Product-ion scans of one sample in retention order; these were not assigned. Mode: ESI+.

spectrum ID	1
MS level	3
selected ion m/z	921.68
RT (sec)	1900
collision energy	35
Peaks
653.9787  106, 740.7852  116, 760.1913  107, 770.5606  98,
791.8197  228, 803.2996  98, 805.4971  144, 808.6320  146,
823.7308  119, 824.7823  359, 834.6987  103, 835.5876  572,
842.6483  106, 845.3776  141, 847.0362  103, 851.0772  315,
856.8342  1000, 889.3334  694

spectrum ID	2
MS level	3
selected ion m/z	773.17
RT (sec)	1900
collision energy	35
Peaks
349.3058  87, 404.3597  195, 446.1613  75, 553.9000  113,
592.1204  174, 594.3625  114, 624.5552  315, 643.4568  389,
676.2396  466, 689.4924  578, 696.5679  75, 708.2778  1000,
721.9490  115, 735.5470  135, 740.6849  509, 741.3027  345,
747.1840  147, 755.1417  145

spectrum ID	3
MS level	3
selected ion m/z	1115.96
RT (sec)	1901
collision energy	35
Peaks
843.2987  51, 863.1923  125, 900.0938  52, 912.5619  50,
925.4144  105, 932.5193  67, 958.0343  68, 990.0005  496,
994.0176  75, 1022.0792  445, 1022.7075  134, 1048.4111  282,
1049.1704  192, 1054.6707  1000, 1061.0876  69, 1083.9817  107,
1094.8529  81, 1105.4839  63

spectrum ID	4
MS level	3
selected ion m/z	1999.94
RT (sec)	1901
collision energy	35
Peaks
1687.0403  97, 1713.1218  113, 1735.4436  87, 1832.8552  59,
1899.1719  116, 1912.9426  55, 1939.8445  90, 1958.9802  715,
1961.6570  237, 1964.6326  67, 1968.5066  1000, 1971.0762  49,
1976.1726  279, 1978.5647  354, 1984.7854  55, 1988.9377  62,
1993.6770  251, 1994.5457  178

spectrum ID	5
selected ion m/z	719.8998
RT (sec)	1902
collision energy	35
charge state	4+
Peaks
560.2025  125, 592.3637  182, 604.3166  134, 624.7767  296,
628.6453  203, 657.0715  301, 689.6059  252, 691.4346  241,
773.1410  632, 805.5504  162, 837.6473  161, 870.2330  252,
887.7704  149, 921.6438  1000, 1902.4076  168, 1929.2401  136,
1966.6595  126, 1987.8698  243

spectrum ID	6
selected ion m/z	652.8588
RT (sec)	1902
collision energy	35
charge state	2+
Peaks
407.2527  119, 547.0629  222, 550.4380  865, 551.4916  253,
569.1123  292, 569.9915  58, 595.6749  234, 617.6182  296,
755.5208  1000, 756.5177  418, 757.5842  86, 898.6288  174,
899.6776  93, 995.7483  115, 996.6086  81, 1136.7002  331,
1137.6157  145, 1138.7183  76

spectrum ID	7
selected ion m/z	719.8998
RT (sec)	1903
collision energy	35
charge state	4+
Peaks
592.3745  215, 624.8063  140, 657.0154  199, 689.3829  112,
691.4645  227, 773.1840  333, 805.5201  116, 837.8474  186,
838.8423  51, 870.2390  117, 887.8450  96, 921.5960  631,
936.3286  88, 1911.1547  84, 1965.9530  57, 1978.2697  295,
1987.7601  1000, 1990.3953  145

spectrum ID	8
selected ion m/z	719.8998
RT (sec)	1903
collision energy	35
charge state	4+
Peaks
559.9277  122, 592.2037  298, 604.2133  108, 624.6136  314,
628.5154  207, 657.0246  317, 689.2955  240, 691.2617  300,
772.9955  689, 805.4107  274, 837.6727  318, 839.2468  115,
870.0854  193, 887.8072  155, 921.4252  1000, 936.1452  149,
984.8260  93, 1998.2008  503

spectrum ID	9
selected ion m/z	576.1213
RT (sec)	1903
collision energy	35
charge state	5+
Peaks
444.3217  552, 468.7665  811, 492.9560  690, 495.0993  444,
517.2408  854, 527.6904  336, 559.9459  344, 592.4548  577,
624.7314  372, 628.5489  284, 657.1170  492, 689.3578  305,
691.5356  817, 693.7929  358, 715.3782  265, 773.2329  1000,
1937.2037  579, 1999.6024  458

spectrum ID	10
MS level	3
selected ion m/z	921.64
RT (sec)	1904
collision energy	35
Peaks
609.4733  98, 640.6844  87, 665.3833  108, 710.6173  92,
727.5218  111, 738.1664  93, 759.5838  128, 760.2565  135,
782.8884  76, 792.1981  556, 805.4814  186, 824.3892  467,
835.4358  161, 857.0485  985, 869.7979  123, 889.0158  1000,
889.8677  344, 893.8354  72

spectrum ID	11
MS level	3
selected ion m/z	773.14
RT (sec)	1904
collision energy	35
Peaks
446.0369  54, 502.8375  62, 624.6037  92, 643.6002  70,
654.2263  82, 656.7901  205, 657.4138  165, 676.1897  251,
680.8965  69, 686.8526  306, 689.3290  173, 702.6165  89,
708.3082  363, 721.6896  243, 722.5850  91, 734.6663  127,
740.8937  1000, 754.3622  63

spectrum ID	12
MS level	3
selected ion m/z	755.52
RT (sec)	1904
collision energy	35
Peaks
213.3421  53, 310.0469  92, 349.2318  73, 407.2109  520,
408.3351  31, 418.4125  43, 446.4434  51, 464.3523  44,
543.2999  38, 561.3849  502, 562.3732  58, 640.4836  48,
658.2907  1000, 659.2872  81, 737.5884  99

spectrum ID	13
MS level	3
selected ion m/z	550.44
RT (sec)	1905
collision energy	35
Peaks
323.2264  101, 340.2153  125, 382.3597  291, 394.1003  228,
425.3635  72, 437.3837  843, 438.3838  80, 479.3660  261,
490.2452  120, 491.4094  65, 505.3624  364, 506.2343  79,
508.4325  198, 522.4427  1000, 523.4691  90, 532.4329  491,
533.4791  598, 534.4230  113

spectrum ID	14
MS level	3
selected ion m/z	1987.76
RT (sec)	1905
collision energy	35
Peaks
1606.7788  1000, 1860.6431  123, 1878.7729  107, 1882.8208  38,
1918.4885  130, 1921.6130  158, 1929.7991  80, 1938.0994  262,
1945.9905  44, 1947.9673  37, 1951.1797  41, 1961.3591  117,
1966.3079  178, 1968.1858  605, 1970.3401  50, 1972.4871  133,
1977.6008  842, 1978.8545  222

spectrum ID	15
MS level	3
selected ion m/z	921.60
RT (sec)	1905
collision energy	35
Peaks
405.4519  113, 599.4715  135, 640.0969  116, 655.5164  130,
706.2181  137, 716.0992  181, 792.6706  449, 799.9333  174,
805.5826  408, 814.9315  274, 824.2879  298, 824.9282  224,
835.5585  979, 837.9223  271, 851.1777  223, 856.7734  753,
880.5440  123, 889.4005  1000

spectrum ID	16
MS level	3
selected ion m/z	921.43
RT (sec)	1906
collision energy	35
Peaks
483.3744  84, 517.4816  96, 770.0848  121, 770.9099  109,
775.5374  79, 781.7945  80, 792.0733  264, 805.1005  105,
809.6755  172, 818.2761  280, 837.6678  263, 856.4583  292,
857.0976  278, 857.7529  67, 867.6609  187, 870.3095  129,
873.6964  257, 889.2282  1000

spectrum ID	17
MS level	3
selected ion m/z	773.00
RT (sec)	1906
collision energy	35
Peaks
446.2368  104, 453.2285  183, 543.5610  106, 548.9189  69,
586.7938  169, 589.4436  94, 611.0795  104, 643.8530  384,
656.9616  147, 676.2391  439, 676.9200  105, 686.5403  77,
689.5390  1000, 693.5074  223, 708.3257  686, 712.8433  105,
740.8044  982, 763.6406  152

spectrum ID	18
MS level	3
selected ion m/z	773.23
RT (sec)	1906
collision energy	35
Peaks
307.7825  96, 447.3740  160, 589.7211  53, 618.5569  55,
624.8674  285, 640.2720  40, 643.8292  365, 657.1429  246,
686.7444  205, 689.2783  721, 706.4673  147, 708.4980  563,
715.4501  84, 721.7360  1000, 726.0881  193, 740.5995  355,
754.1622  94, 763.9590  63

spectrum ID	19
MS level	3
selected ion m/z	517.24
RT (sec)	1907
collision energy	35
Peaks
444.5343  261, 468.5483  537, 492.8459  1000, 493.6547  128

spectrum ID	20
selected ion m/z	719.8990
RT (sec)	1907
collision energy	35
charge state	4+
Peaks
560.0217  88, 592.2704  201, 624.7513  339, 628.6895  167,
652.8947  91, 657.1096  271, 689.7258  115, 691.4420  284,
773.3029  395, 805.4299  163, 837.9218  289, 870.2073  205,
887.7845  83, 921.7104  1000, 936.3680  137, 984.9908  69,
1856.6537  62, 1960.6223  124

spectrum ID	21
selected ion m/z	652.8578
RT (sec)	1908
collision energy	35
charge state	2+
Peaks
310.2783  59, 407.3244  130, 547.0880  187, 550.3896  737,
551.4307  213, 568.9293  257, 569.5521  69, 595.3881  111,
596.0227  109, 617.6411  291, 755.4778  1000, 756.4944  288,
898.6152  255, 911.5934  67, 995.6066  182, 996.6047  91,
1136.6312  268, 1137.7412  160

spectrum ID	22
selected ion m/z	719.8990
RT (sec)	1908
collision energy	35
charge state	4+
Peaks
592.2448  366, 624.7355  523, 628.7107  405, 652.8190  181,
657.1437  485, 689.8372  324, 691.3572  483, 692.0291  292,
773.1897  898, 773.8914  222, 805.5248  365, 838.1113  508,
870.0098  281, 870.7961  260, 921.4738  1000, 922.1006  938,
936.3857  243, 1993.6316  730

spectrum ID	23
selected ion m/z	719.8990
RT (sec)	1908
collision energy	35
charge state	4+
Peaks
559.9235  82, 592.2054  242, 604.3927  86, 624.5742  269,
628.4798  167, 656.9428  259, 689.3055  209, 691.3152  260,
773.0274  505, 805.2954  239, 837.6682  221, 870.0621  183,
887.7800  138, 921.4329  1000, 936.2908  151, 984.9377  83,
1159.0513  73, 1979.7350  133

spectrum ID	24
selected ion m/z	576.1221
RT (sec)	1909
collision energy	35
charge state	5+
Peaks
444.4691  376, 468.6882  1000, 493.1693  683, 517.2725  452,
592.3958  296, 624.8091  300, 628.6422  315, 657.1098  332,
691.5497  518, 693.7181  313, 715.5270  271, 772.9964  321,
773.7190  280, 1873.2054  376, 1921.0398  343, 1986.3837  342,
1987.6000  268, 1999.8162  328

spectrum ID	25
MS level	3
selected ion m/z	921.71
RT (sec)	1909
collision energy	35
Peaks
676.5104  151, 686.7167  114, 693.7144  105, 735.1367  118,
760.3029  309, 764.2283  127, 771.2384  199, 792.0179  766,
824.4346  370, 835.1630  469, 838.1465  507, 856.8039  1000,
857.6601  157, 869.9647  243, 874.0602  130, 880.4415  119,
889.1981  757, 910.2668  116

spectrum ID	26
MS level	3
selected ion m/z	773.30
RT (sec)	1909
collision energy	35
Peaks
550.3411  113, 580.8484  281, 611.4510  165, 618.7661  206,
624.7385  587, 643.5294  176, 657.2327  460, 665.9333  146,
670.4731  99, 676.2006  171, 679.2587  127, 683.0891  249,
686.9966  304, 689.2665  211, 708.5992  1000, 722.1606  247,
740.9117  784, 754.3476  173

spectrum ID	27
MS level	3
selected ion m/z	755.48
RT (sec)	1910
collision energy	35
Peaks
310.2057  164, 349.3397  36, 407.3312  597, 459.1490  44,
464.2740  40, 515.2507  59, 561.4087  554, 562.5870  62,
640.4741  36, 658.4424  1000, 737.5011  221

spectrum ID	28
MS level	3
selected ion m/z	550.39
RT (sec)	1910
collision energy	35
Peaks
323.1787  74, 340.3027  187, 382.3438  285, 394.4299  330,
411.2407  150, 436.5051  235, 437.3597  741, 462.8638  156,
479.4256  141, 490.2855  64, 504.3502  91, 505.4100  236,
508.4109  233, 522.4233  815, 523.6006  86, 532.2940  904,
533.3215  1000, 534.2081  84

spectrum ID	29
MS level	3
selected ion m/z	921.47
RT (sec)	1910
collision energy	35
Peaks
676.8936  240, 705.4772  157, 735.2839  174, 759.9012  238,
792.2799  561, 805.4340  313, 823.0826  110, 824.6262  427,
832.1475  205, 835.7519  530, 837.4538  131, 838.0644  455,
850.7195  214, 857.0942  809, 858.2701  156, 870.3417  219,
889.1605  1000, 902.1951  136

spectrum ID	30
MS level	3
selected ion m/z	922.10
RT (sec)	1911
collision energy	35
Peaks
517.4101  214, 698.7065  97, 759.9285  383, 772.7308  93,
791.9061  255, 792.8218  434, 795.9443  119, 803.3182  151,
806.1207  194, 809.6530  164, 835.2853  505, 851.2294  138,
857.1309  687, 870.2189  104, 883.4771  217, 889.4340  1000,
908.1464  142, 909.5118  124

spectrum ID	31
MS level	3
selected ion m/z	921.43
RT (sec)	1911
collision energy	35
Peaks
648.5607  133, 688.5509  115, 692.5803  107, 708.4755  100,
711.3868  114, 727.4970  375, 740.4963  147, 759.6052  196,
792.1306  827, 805.5757  237, 824.1646  470, 828.6072  172,
835.0317  366, 837.8756  255, 856.8790  1000, 858.6309  175,
868.1646  102, 889.0610  743

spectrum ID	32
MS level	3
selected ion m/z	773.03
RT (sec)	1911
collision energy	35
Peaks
242.0921  60, 307.5003  49, 446.2411  113, 551.6726  328,
624.5458  60, 630.0602  109, 643.7424  355, 668.3926  177,
686.5291  231, 687.7798  245, 689.3889  398, 702.2454  396,
708.3443  797, 709.8223  190, 721.9571  497, 734.9389  373,
740.8435  1000, 745.9833  152

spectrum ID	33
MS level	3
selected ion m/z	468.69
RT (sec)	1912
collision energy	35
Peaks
420.3224  1000, 424.4604  36, 444.4170  650

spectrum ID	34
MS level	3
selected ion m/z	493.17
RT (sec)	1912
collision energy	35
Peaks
340.8126  118, 420.3521  230, 444.5127  155, 468.6662  1000,
469.8713  44, 485.9597  125

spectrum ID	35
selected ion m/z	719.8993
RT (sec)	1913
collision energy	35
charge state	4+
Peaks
559.9031  129, 592.2077  225, 604.3066  188, 624.6352  365,
628.3530  195, 657.0146  329, 689.2924  147, 691.2991  255,
773.0091  651, 805.3810  272, 837.7350  239, 870.0229  180,
887.5370  86, 921.4139  1000, 936.3774  168, 984.8276  136,
1917.1433  330, 1988.3954  639

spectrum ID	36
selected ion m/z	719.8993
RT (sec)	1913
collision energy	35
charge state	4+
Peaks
592.4296  204, 624.7066  220, 628.7422  143, 653.2042  162,
657.1276  238, 677.2120  77, 689.3621  167, 691.4260  171,
773.1104  501, 805.8951  265, 837.4691  105, 838.1959  154,
870.2529  176, 887.9182  117, 921.7169  1000, 1803.4891  86,
1868.5062  98, 1982.2445  136

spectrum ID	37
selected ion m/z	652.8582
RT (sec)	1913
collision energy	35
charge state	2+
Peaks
310.1943  65, 407.4162  115, 547.0402  226, 550.3703  728,
551.3502  165, 569.1026  267, 595.3627  131, 617.4171  85,
618.1539  97, 755.4835  1000, 756.4739  318, 763.4664  111,
898.5799  229, 899.6890  110, 995.5062  126, 996.6756  84,
1136.6685  314, 1137.7948  148

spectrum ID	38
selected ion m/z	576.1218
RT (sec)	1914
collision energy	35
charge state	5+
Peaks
444.3839  292, 468.6754  534, 492.9527  641, 495.1299  218,
517.2421  266, 527.7175  300, 553.4125  206, 559.7281  181,
592.3995  346, 657.1545  328, 689.3102  201, 691.3900  512,
693.7881  178, 773.2418  695, 1934.1862  171, 1937.0613  213,
1941.8673  1000, 1996.3429  620

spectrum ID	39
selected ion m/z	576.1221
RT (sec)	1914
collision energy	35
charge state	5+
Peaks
444.3470  728, 468.7775  920, 493.0354  917, 495.2076  442,
503.1106  211, 517.2224  699, 527.5936  359, 553.6183  251,
559.8827  264, 592.3155  425, 624.6194  379, 628.7103  383,
657.0580  319, 691.4686  1000, 693.5349  250, 715.5295  228,
773.2814  890, 1878.9008  337

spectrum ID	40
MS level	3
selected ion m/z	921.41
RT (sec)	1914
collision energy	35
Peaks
404.6856  259, 613.8670  208, 719.3162  220, 727.2729  336,
759.7612  561, 770.3784  408, 773.2250  327, 791.8679  529,
796.9976  259, 805.3527  632, 824.5089  732, 835.2803  547,
838.0776  430, 847.3399  439, 851.0731  490, 856.6497  817,
870.1071  306, 888.9810  1000

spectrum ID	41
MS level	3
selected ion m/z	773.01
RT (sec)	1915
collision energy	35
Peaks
357.0103  75, 446.2712  78, 578.8244  255, 589.9355  96,
624.4564  104, 637.3978  79, 657.5289  208, 670.6530  192,
675.8603  120, 686.5919  564, 689.3420  279, 708.3524  1000,
715.6220  109, 721.6870  161, 734.8037  93, 740.7451  725,
754.1105  139, 764.0042  81

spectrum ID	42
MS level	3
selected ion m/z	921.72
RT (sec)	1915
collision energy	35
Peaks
561.1196  215, 662.6389  132, 708.4957  236, 727.5091  153,
749.4106  227, 771.1484  162, 786.0980  137, 792.1407  504,
792.9948  144, 805.3243  149, 824.4647  165, 835.1302  622,
838.3112  215, 857.0717  1000, 870.0151  178, 880.7181  130,
888.9857  579, 889.7931  390

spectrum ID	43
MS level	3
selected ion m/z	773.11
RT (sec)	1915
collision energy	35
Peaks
349.2289  64, 376.3316  63, 446.2670  81, 559.8450  140,
584.8250  93, 610.4555  169, 624.7017  289, 643.9163  784,
656.9119  238, 657.5233  106, 676.6404  585, 687.0984  334,
702.3309  208, 708.2624  214, 721.9545  198, 734.9791  159,
740.8831  1000, 743.1448  48

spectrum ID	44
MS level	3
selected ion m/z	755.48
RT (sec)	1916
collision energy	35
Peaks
349.1767  41, 367.2461  40, 407.3401  361, 543.4739  60,
561.4904  290, 571.3257  52, 658.4542  1000, 659.3832  37

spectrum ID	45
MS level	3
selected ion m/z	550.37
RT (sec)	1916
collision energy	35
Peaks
323.4006  80, 340.3732  528, 345.2038  106, 354.3716  201,
382.3531  310, 383.2866  146, 393.2250  86, 394.4628  212,
436.3712  239, 437.3123  999, 471.4427  169, 479.1365  439,
490.5618  86, 505.4959  217, 509.1667  108, 522.3636  801,
532.3457  1000, 533.5482  311

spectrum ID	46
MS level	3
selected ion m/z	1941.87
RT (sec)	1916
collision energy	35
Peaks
1551.0674  48, 1632.0515  1000, 1719.8909  49, 1809.0298  35,
1827.7324  82, 1844.7991  60, 1860.6465  214, 1873.2878  42,
1880.1736  226, 1886.5488  70, 1894.3857  36, 1900.2341  114,
1912.1755  198, 1914.3667  647, 1920.5913  61, 1937.2161  105

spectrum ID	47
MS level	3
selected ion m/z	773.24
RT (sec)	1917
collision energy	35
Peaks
446.4303  68, 544.4106  83, 591.9891  112, 622.5389  135,
643.5898  98, 654.3506  246, 657.1093  352, 676.4216  183,
686.8788  88, 688.0986  82, 689.3583  657, 690.0234  118,
698.0231  74, 708.3839  1000, 722.3663  89, 740.9090  291,
754.0851  88, 757.5001  129

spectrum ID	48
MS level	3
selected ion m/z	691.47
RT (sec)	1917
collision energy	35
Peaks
290.3429  85, 349.3939  115, 447.4719  96, 460.9987  153,
527.4056  183, 543.4506  86, 560.0493  290, 578.6997  272,
592.3762  359, 604.8936  353, 607.9053  202, 621.9581  139,
624.8774  613, 628.8513  705, 653.0348  1000, 675.7753  44,
677.2775  500

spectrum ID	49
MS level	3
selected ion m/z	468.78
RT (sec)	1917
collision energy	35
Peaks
395.7445  216, 420.1262  1000, 444.3890  975

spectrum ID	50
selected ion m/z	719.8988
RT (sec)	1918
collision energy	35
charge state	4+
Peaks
559.9683  145, 592.2797  220, 624.7315  377, 628.6447  203,
657.0298  269, 689.4423  218, 691.4262  265, 773.1107  632,
805.4932  284, 837.7621  212, 838.3660  110, 870.1542  123,
887.7889  133, 921.5971  1000, 1887.3258  219, 1954.2811  194,
1978.8822  216, 1980.5468  219

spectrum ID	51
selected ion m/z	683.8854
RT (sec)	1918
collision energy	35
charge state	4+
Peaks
511.9010  149, 544.2496  228, 576.6384  337, 592.5370  280,
609.0715  405, 641.2536  256, 655.1508  115, 673.6721  122,
725.1371  399, 757.4673  277, 789.8991  255, 815.7983  143,
822.2693  162, 873.6059  1000, 913.4200  76, 1925.4279  113,
1955.5505  118, 1967.2416  811

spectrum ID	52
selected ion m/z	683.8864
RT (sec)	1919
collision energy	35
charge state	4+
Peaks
511.9766  201, 544.3438  378, 576.6522  366, 592.5118  351,
609.0848  519, 641.6417  193, 655.4492  316, 673.8228  195,
725.1627  675, 757.3460  208, 789.7584  308, 815.7672  249,
822.1024  213, 864.3420  216, 873.3902  1000, 874.0048  669,
1954.2948  466, 1986.9418  511

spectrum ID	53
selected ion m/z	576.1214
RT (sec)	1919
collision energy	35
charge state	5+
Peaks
420.3884  281, 444.3508  617, 468.5812  1000, 492.9863  992,
495.1930  377, 503.0734  330, 517.1405  566, 527.5385  271,
560.0319  457, 592.4113  434, 624.4555  352, 657.1212  706,
691.4879  596, 693.7208  492, 773.1397  838, 1919.5638  315,
1953.8429  554, 1973.4944  788

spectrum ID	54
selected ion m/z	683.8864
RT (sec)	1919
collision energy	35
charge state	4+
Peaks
511.9220  192, 544.2386  216, 576.6411  320, 592.3675  209,
608.9195  258, 616.7410  85, 641.1636  246, 655.3118  206,
724.9359  319, 757.3939  162, 789.7448  242, 815.5493  99,
822.1698  162, 864.2795  210, 873.4603  1000, 912.7466  118,
1895.3679  160, 1907.6515  108

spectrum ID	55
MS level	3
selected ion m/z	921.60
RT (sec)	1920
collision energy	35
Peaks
612.5582  105, 694.9760  139, 708.3428  175, 759.3549  119,
772.5741  207, 783.6130  112, 792.0164  740, 792.6755  275,
803.2485  98, 805.7125  281, 824.4851  280, 835.3306  1000,
838.1656  221, 851.0114  188, 857.0706  621, 870.1201  108,
883.2466  193, 889.2650  689

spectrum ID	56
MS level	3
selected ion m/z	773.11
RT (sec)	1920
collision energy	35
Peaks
350.2631  77, 356.5806  85, 452.9622  84, 501.7399  372,
560.7125  80, 592.6812  71, 614.5797  204, 644.2412  219,
656.9537  616, 676.3610  135, 684.0235  175, 686.8454  1000,
708.6589  811, 709.4586  160, 721.8128  768, 738.1399  97,
740.7177  655, 763.8829  445

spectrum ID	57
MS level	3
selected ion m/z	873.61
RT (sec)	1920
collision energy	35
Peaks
586.0828  100, 628.3270  95, 680.1115  102, 711.7836  275,
737.9692  132, 744.0920  543, 751.6991  176, 757.5101  339,
770.8306  337, 776.4526  139, 792.1265  192, 802.8886  239,
803.7032  120, 808.8393  1000, 822.2639  70, 835.1252  509,
835.7565  100, 841.2161  665

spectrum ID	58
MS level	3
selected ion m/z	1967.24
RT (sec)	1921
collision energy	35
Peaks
1826.0569  50, 1854.4431  41, 1884.3755  106, 1886.3792  50,
1903.2568  43, 1912.9846  115, 1922.9353  32, 1924.5762  30,
1932.7656  206, 1946.2654  394, 1946.9895  39, 1949.0393  35,
1952.7693  83, 1955.5022  280, 1956.2747  1000, 1958.9370  45,
1964.1589  129, 1964.8560  35

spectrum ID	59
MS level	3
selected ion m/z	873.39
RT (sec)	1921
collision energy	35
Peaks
369.0172  233, 501.7897  317, 692.8716  156, 705.5540  370,
711.9830  238, 743.9964  345, 751.6719  226, 757.6580  240,
770.7030  338, 776.4743  858, 790.2568  206, 792.4517  157,
800.4252  150, 808.6141  1000, 809.3021  220, 835.2891  868,
840.9897  423, 841.7381  145

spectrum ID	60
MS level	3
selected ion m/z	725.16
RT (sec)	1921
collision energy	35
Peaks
528.8452  164, 544.4142  364, 553.3255  176, 557.5477  90,
563.1951  145, 563.8216  344, 581.3784  228, 609.3735  212,
622.5158  99, 627.8548  104, 641.9838  119, 654.4682  239,
660.4135  282, 661.0215  180, 673.7759  1000, 687.1584  639,
692.5672  145, 693.2023  250

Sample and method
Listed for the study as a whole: food metagenome, blank sample
Mass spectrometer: LTQ-FT (Thermo Fisher Scientific)
This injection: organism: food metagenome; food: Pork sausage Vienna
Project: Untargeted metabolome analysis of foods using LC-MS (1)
